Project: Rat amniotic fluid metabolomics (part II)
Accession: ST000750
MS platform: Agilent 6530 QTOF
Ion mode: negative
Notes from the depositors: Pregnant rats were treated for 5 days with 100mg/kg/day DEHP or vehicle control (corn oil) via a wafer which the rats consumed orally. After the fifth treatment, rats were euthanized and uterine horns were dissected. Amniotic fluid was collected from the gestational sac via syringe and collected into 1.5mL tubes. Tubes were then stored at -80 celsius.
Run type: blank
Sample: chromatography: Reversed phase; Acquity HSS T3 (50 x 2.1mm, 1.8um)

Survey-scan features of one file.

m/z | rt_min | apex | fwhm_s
777.563 | 25.01 | 2.4e3 | 7
712.528 | 25.02 | 7.5e3 | 4
810.529 | 25.02 | 2.0e3 | 7
890.476 | 25.03 | 1.6e3 | 5
746.543 | 25.03 | 1.6e3 | 5
776.558 | 25.03 | 4.9e3 | 8
890.468 | 25.03 | 1.8e3 | 6
770.568 | 25.05 | 1.4e3 | 9
916.536 | 25.06 | 3.2e3 | 11
762.543 | 25.08 | 4.9e3 | 5
395.389 | 25.08 | 4.8e3 | 4
853.644 | 25.08 | 6.2e3 | 7
800.622 | 25.09 | 3.2e3 | 5
960.549 | 25.10 | 4.3e3 | 10
85.947 | 25.10 | 1.6e3 | 8
966.563 | 25.11 | 2.5e3 | 10
600.511 | 25.11 | 2.4e3 | 5
134.865 | 25.12 | 2.5e3 | 4
134.891 | 25.12 | 2.1e3 | 4
826.595 | 25.12 | 1.6e3 | 4
709.504 | 25.13 | 6.5e3 | 5
203.972 | 25.13 | 1.9e3 | 4
764.578 | 25.13 | 6.3e3 | 5
948.589 | 25.13 | 3.4e3 | 7
699.475 | 25.13 | 3.2e3 | 5
815.625 | 25.13 | 2.6e3 | 8
870.580 | 25.13 | 2.5e3 | 6
659.489 | 25.13 | 2.3e3 | 5
888.556 | 25.13 | 1.8e3 | 11
171.945 | 25.14 | 1.5e3 | 9
788.580 | 25.15 | 7.9e3 | 6
838.595 | 25.15 | 3.4e3 | 7
211.918 | 25.16 | 1.5e3 | 8
203.972 | 25.17 | 2.2e3 | 51
818.591 | 25.18 | 1.1e4 | 6
886.577 | 25.18 | 2.4e3 | 6
808.565 | 25.18 | 1.5e3 | 5
231.931 | 25.19 | 3.0e3 | 41
841.618 | 25.19 | 2.5e3 | 3
428.187 | 25.19 | 2.3e3 | 11
802.570 | 25.20 | 1.6e3 | 11
625.461 | 25.21 | 6.6e3 | 6
864.610 | 25.21 | 1.5e3 | 9
842.538 | 25.22 | 4.1e3 | 4
904.511 | 25.22 | 1.8e3 | 5
134.893 | 25.23 | 4.1e3 | 6
862.597 | 25.23 | 2.1e3 | 5
304.913 | 25.23 | 1.6e3 | 11
465.304 | 25.23 | 6.0e3 | 31
381.375 | 25.23 | 1.6e3 | 5
841.634 | 25.24 | 5.0e3 | 8
207.923 | 25.24 | 1.6e3 | 8
227.202 | 25.24 | 1.5e3 | 9
816.618 | 25.25 | 2.8e3 | 11
575.446 | 25.26 | 2.9e3 | 5
826.640 | 25.27 | 8.1e3 | 4
992.580 | 25.27 | 2.6e3 | 12
362.945 | 25.27 | 2.0e3 | 30
790.596 | 25.28 | 1.0e4 | 6
585.474 | 25.28 | 2.1e3 | 4
636.556 | 25.29 | 9.8e3 | 4
986.565 | 25.29 | 4.7e3 | 8
626.526 | 25.29 | 2.7e3 | 6
702.543 | 25.29 | 2.7e3 | 4
914.566 | 25.29 | 2.1e3 | 11
846.580 | 25.30 | 8.9e3 | 7
942.554 | 25.30 | 3.2e3 | 8
792.560 | 25.31 | 7.9e3 | 4
727.546 | 25.31 | 5.2e3 | 3
147.927 | 25.31 | 1.6e3 | 6
840.611 | 25.32 | 4.7e3 | 14
880.606 | 25.33 | 7.6e3 | 7
838.597 | 25.34 | 6.5e3 | 6
818.534 | 25.35 | 8.3e3 | 5
850.473 | 25.35 | 1.9e3 | 5
800.560 | 25.36 | 1.7e3 | 7
923.508 | 25.36 | 1.5e3 | 5
852.657 | 25.38 | 6.3e3 | 5
871.616 | 25.38 | 5.2e3 | 6
594.547 | 25.38 | 1.6e3 | 5
793.599 | 25.38 | 3.9e3 | 4
933.590 | 25.38 | 2.3e3 | 7
889.575 | 25.38 | 1.6e3 | 6
842.629 | 25.39 | 3.1e3 | 6
939.603 | 25.39 | 2.2e3 | 5
584.518 | 25.39 | 1.7e3 | 4
864.610 | 25.40 | 3.2e3 | 9
794.541 | 25.42 | 4.0e3 | 4
806.594 | 25.43 | 1.0e4 | 6
814.600 | 25.43 | 6.8e3 | 5
795.557 | 25.43 | 2.3e3 | 2
874.578 | 25.43 | 2.3e3 | 6
854.601 | 25.43 | 1.7e3 | 4
701.492 | 25.43 | 1.7e3 | 5
611.489 | 25.45 | 4.1e3 | 5
882.608 | 25.46 | 2.3e3 | 15
662.534 | 25.48 | 1.9e3 | 2
844.597 | 25.48 | 4.3e3 | 4
866.624 | 25.49 | 3.0e3 | 6
776.560 | 25.50 | 1.1e4 | 7
134.893 | 25.51 | 4.7e3 | 12
675.476 | 25.52 | 1.9e3 | 5
908.600 | 25.53 | 4.8e3 | 5
959.602 | 25.53 | 3.2e3 | 10
428.187 | 25.53 | 2.4e3 | 13
970.572 | 25.53 | 2.1e3 | 5
965.619 | 25.53 | 1.9e3 | 10
926.566 | 25.53 | 1.5e3 | 5
976.584 | 25.53 | 1.4e3 | 5
752.560 | 25.54 | 7.7e3 | 6
685.505 | 25.54 | 1.7e3 | 5
897.632 | 25.55 | 8.1e3 | 10
887.603 | 25.55 | 1.7e3 | 9
819.616 | 25.56 | 6.6e3 | 10
173.956 | 25.56 | 5.0e3 | 15
915.591 | 25.57 | 3.0e3 | 10
192.928 | 25.58 | 2.6e3 | 59
902.598 | 25.58 | 2.1e3 | 8
794.571 | 25.59 | 4.1e3 | 5
918.555 | 25.60 | 3.9e3 | 7
159.948 | 25.60 | 3.8e3 | 45
147.927 | 25.60 | 1.6e3 | 9
728.559 | 25.60 | 1.5e3 | 5
171.946 | 25.61 | 1.8e3 | 7
129.936 | 25.62 | 1.0e4 | 14
822.583 | 25.62 | 8.2e3 | 7
962.566 | 25.62 | 4.1e3 | 7
816.613 | 25.62 | 4.0e3 | 7
968.580 | 25.62 | 2.8e3 | 8
115.956 | 25.62 | 2.7e3 | 38
890.574 | 25.62 | 2.0e3 | 7
882.623 | 25.63 | 9.1e3 | 6
901.597 | 25.63 | 6.3e3 | 8
767.606 | 25.63 | 2.0e3 | 6
950.608 | 25.63 | 1.6e3 | 7
173.956 | 25.65 | 5.4e3 | 9
661.505 | 25.66 | 5.0e3 | 5
687.522 | 25.66 | 1.9e3 | 6
651.477 | 25.67 | 3.7e3 | 6
677.491 | 25.67 | 1.6e3 | 8
845.631 | 25.69 | 9.7e3 | 7
778.574 | 25.69 | 2.1e3 | 6
985.617 | 25.70 | 5.3e3 | 8
752.558 | 25.70 | 4.9e3 | 5
941.605 | 25.70 | 4.9e3 | 7
991.634 | 25.70 | 3.5e3 | 7
866.628 | 25.71 | 3.8e3 | 8
858.665 | 25.71 | 3.0e3 | 5
678.557 | 25.71 | 2.4e3 | 5
915.613 | 25.71 | 1.5e3 | 9
914.619 | 25.71 | 1.4e3 | 10
840.641 | 25.72 | 3.0e3 | 3
774.535 | 25.73 | 1.5e3 | 6
776.560 | 25.73 | 3.0e3 | 5
913.618 | 25.73 | 2.8e3 | 8
711.522 | 25.74 | 1.5e3 | 12
637.505 | 25.75 | 1.0e4 | 10
701.491 | 25.75 | 1.9e3 | 5
395.389 | 25.76 | 2.2e3 | 6
752.344 | 25.78 | 1.6e3 | 6
754.339 | 25.80 | 1.9e3 | 5
903.592 | 25.83 | 1.4e3 | 7
885.632 | 25.84 | 3.3e3 | 8
807.616 | 25.84 | 2.5e3 | 7
138.894 | 25.84 | 2.3e3 | 18
947.603 | 25.84 | 1.6e3 | 8
227.201 | 25.85 | 1.7e3 | 42
831.652 | 25.86 | 2.2e3 | 7
848.602 | 25.86 | 2.1e3 | 10
926.612 | 25.87 | 3.8e3 | 7
882.628 | 25.88 | 2.1e3 | 9
687.523 | 25.89 | 4.4e3 | 6
207.924 | 25.89 | 2.0e3 | 44
171.138 | 25.91 | 1.7e3 | 21
138.897 | 25.91 | 1.6e3 | 6
182.900 | 25.91 | 1.5e3 | 40
828.657 | 25.92 | 2.6e3 | 5
914.608 | 25.93 | 2.8e3 | 5
912.651 | 25.93 | 2.0e3 | 8
834.633 | 25.93 | 1.7e3 | 7
835.633 | 25.93 | 1.5e3 | 7
842.628 | 25.96 | 2.7e3 | 6
892.644 | 25.96 | 2.7e3 | 7
780.355 | 26.02 | 2.8e3 | 7
165.896 | 26.02 | 2.2e3 | 50
717.441 | 26.02 | 1.5e3 | 7
778.360 | 26.03 | 2.6e3 | 6
153.869 | 26.03 | 2.5e3 | 27
339.200 | 26.04 | 4.5e3 | 41
260.902 | 26.05 | 1.5e3 | 34
940.619 | 26.07 | 3.9e3 | 6
854.671 | 26.07 | 3.7e3 | 6
846.644 | 26.08 | 3.1e3 | 7
778.575 | 26.08 | 2.5e3 | 6
638.573 | 26.08 | 1.9e3 | 5
218.954 | 26.08 | 1.6e3 | 10
728.558 | 26.09 | 2.6e3 | 7
833.632 | 26.09 | 4.8e3 | 8
628.544 | 26.09 | 4.8e3 | 5
835.632 | 26.09 | 2.4e3 | 8
